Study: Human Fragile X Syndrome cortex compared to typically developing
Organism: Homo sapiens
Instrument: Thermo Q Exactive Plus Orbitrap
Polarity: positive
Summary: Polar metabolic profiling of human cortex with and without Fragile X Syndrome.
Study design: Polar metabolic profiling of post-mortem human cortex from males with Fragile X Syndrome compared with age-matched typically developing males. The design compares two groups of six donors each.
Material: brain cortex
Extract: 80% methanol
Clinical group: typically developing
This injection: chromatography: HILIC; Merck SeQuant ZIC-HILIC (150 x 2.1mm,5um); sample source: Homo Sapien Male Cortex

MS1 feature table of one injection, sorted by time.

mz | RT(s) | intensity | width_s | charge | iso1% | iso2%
843.869 | 360 | 5.9e5 | 39 | 1 | 24 | -
132.081 | 360 | 5.9e5 | 19 | - | - | -
188.128 | 360 | 3.5e5 | 27 | - | - | -
211.069 | 360 | 1.9e5 | 17 | - | - | -
280.162 | 360 | 1.3e5 | 39 | - | - | -
294.181 | 360 | 1.1e5 | 20 | - | - | -
171.138 | 360 | 9.1e4 | 66 | - | - | -
925.860 | 360 | 8.6e4 | 23 | - | - | -
847.882 | 360 | 6.5e4 | 14 | - | - | -
114.092 | 361 | 6.8e5 | 68 | 1 | 10 | -
156.065 | 361 | 2.9e5 | 24 | - | - | -
172.060 | 361 | 2.1e5 | 22 | - | - | -
128.071 | 361 | 2.0e5 | 47 | - | - | -
357.249 | 361 | 1.4e5 | 26 | - | - | -
175.108 | 361 | 9.0e4 | 19 | - | - | -
385.255 | 361 | 8.5e4 | 17 | - | - | -
277.199 | 361 | 8.4e4 | 39 | - | - | -
182.104 | 361 | 7.5e4 | 16 | - | - | -
428.275 | 361 | 6.8e4 | 29 | - | - | -
244.129 | 361 | 6.1e4 | 33 | - | - | -
116.062 | 361 | 5.5e4 | 10 | - | - | -
210.196 | 363 | 5.7e5 | 212 | - | - | -
416.373 | 363 | 2.9e5 | 43 | - | - | -
161.092 | 363 | 2.3e5 | 24 | - | - | -
212.091 | 363 | 1.8e5 | 17 | - | - | -
251.070 | 363 | 1.7e5 | 27 | - | - | -
270.074 | 363 | 1.2e5 | 20 | - | - | -
345.177 | 363 | 1.0e5 | 24 | - | - | -
134.060 | 363 | 5.6e4 | 10 | - | - | -
130.032 | 364 | 5.1e5 | 27 | - | - | -
137.107 | 364 | 2.3e5 | 19 | - | - | -
866.944 | 364 | 1.9e5 | 30 | - | - | -
192.087 | 364 | 1.7e5 | 23 | - | - | -
178.086 | 364 | 1.5e5 | 20 | - | - | -
243.185 | 364 | 1.4e5 | 9 | - | - | -
115.087 | 364 | 1.4e5 | 17 | - | - | -
94.066 | 364 | 1.4e5 | 27 | - | - | -
183.186 | 364 | 1.2e5 | 22 | - | - | -
127.123 | 364 | 1.2e5 | 13 | - | - | -
129.066 | 364 | 9.6e4 | 26 | - | - | -
426.187 | 364 | 7.6e4 | 10 | - | - | -
204.106 | 364 | 5.8e4 | 14 | - | - | -
139.050 | 366 | 7.5e5 | 10 | - | - | -
112.022 | 366 | 5.2e5 | 26 | - | - | -
246.108 | 366 | 3.6e5 | 20 | - | - | -
190.107 | 366 | 3.4e5 | 59 | - | - | -
307.165 | 366 | 2.3e5 | 19 | - | - | -
223.069 | 366 | 2.0e5 | 20 | - | - | -
160.023 | 366 | 9.5e4 | 17 | - | - | -
229.064 | 366 | 8.1e4 | 16 | - | - | -
500.179 | 366 | 5.5e4 | 20 | - | - | -
162.112 | 367 | 3.9e5 | 22 | - | - | -
150.077 | 367 | 2.8e5 | 20 | - | - | -
98.097 | 367 | 2.3e5 | 149 | - | - | -
284.160 | 367 | 1.5e5 | 45 | - | - | -
288.228 | 367 | 1.2e5 | 26 | - | - | -
179.049 | 367 | 1.1e5 | 30 | - | - | -
158.082 | 367 | 1.1e5 | 32 | - | - | -
72.045 | 367 | 7.1e4 | 29 | - | - | -
126.092 | 367 | 5.5e4 | 10 | - | - | -
98.072 | 367 | 4.6e4 | 13 | - | - | -
148.060 | 369 | 3.1e5 | 23 | - | - | -
106.050 | 369 | 2.2e5 | 19 | - | - | -
100.051 | 369 | 2.1e5 | 14 | - | - | -
173.042 | 369 | 1.7e5 | 20 | - | - | -
89.079 | 369 | 1.6e5 | 90 | - | - | -
327.166 | 369 | 1.5e5 | 29 | - | - | -
159.031 | 369 | 1.3e5 | 23 | - | - | -
284.961 | 369 | 7.8e4 | 29 | - | - | -
223.101 | 369 | 7.5e4 | 26 | - | - | -
227.064 | 369 | 6.5e4 | 13 | - | - | -
316.284 | 369 | 6.4e4 | 49 | - | - | -
88.040 | 369 | 5.9e4 | 10 | - | - | -
115.123 | 370 | 6.0e5 | 130 | - | - | -
122.081 | 370 | 2.8e5 | 56 | - | - | -
225.131 | 370 | 2.4e5 | 48 | - | - | -
194.102 | 370 | 1.7e5 | 46 | - | - | -
187.079 | 370 | 1.4e5 | 36 | - | - | -
212.084 | 370 | 9.2e4 | 20 | - | - | -
192.033 | 370 | 5.4e4 | 13 | - | - | -
101.116 | 370 | 5.3e4 | 6 | - | - | -
155.082 | 370 | 4.8e4 | 7 | - | - | -
105.070 | 370 | 4.7e4 | 9 | - | - | -
144.066 | 372 | 5.3e5 | 36 | - | - | -
258.116 | 372 | 2.2e5 | 22 | - | - | -
267.155 | 372 | 1.9e5 | 22 | - | - | -
136.043 | 372 | 1.4e5 | 20 | - | - | -
75.027 | 372 | 1.4e5 | 20 | - | - | -
313.079 | 372 | 1.1e5 | 25 | - | - | -
254.113 | 372 | 9.3e4 | 45 | - | - | -
428.175 | 372 | 5.9e4 | 9 | - | - | -
199.063 | 372 | 5.9e4 | 13 | - | - | -
127.039 | 372 | 5.6e4 | 19 | - | - | -
266.075 | 373 | 6.1e5 | 22 | 1 | 11 | -
297.106 | 373 | 3.2e5 | 25 | - | - | -
205.118 | 373 | 2.5e5 | 17 | - | - | -
192.050 | 373 | 7.2e4 | 25 | - | - | -
220.118 | 373 | 6.4e4 | 17 | - | - | -
251.200 | 373 | 5.0e4 | 14 | - | - | -
113.048 | 373 | 3.9e4 | 9 | - | - | -
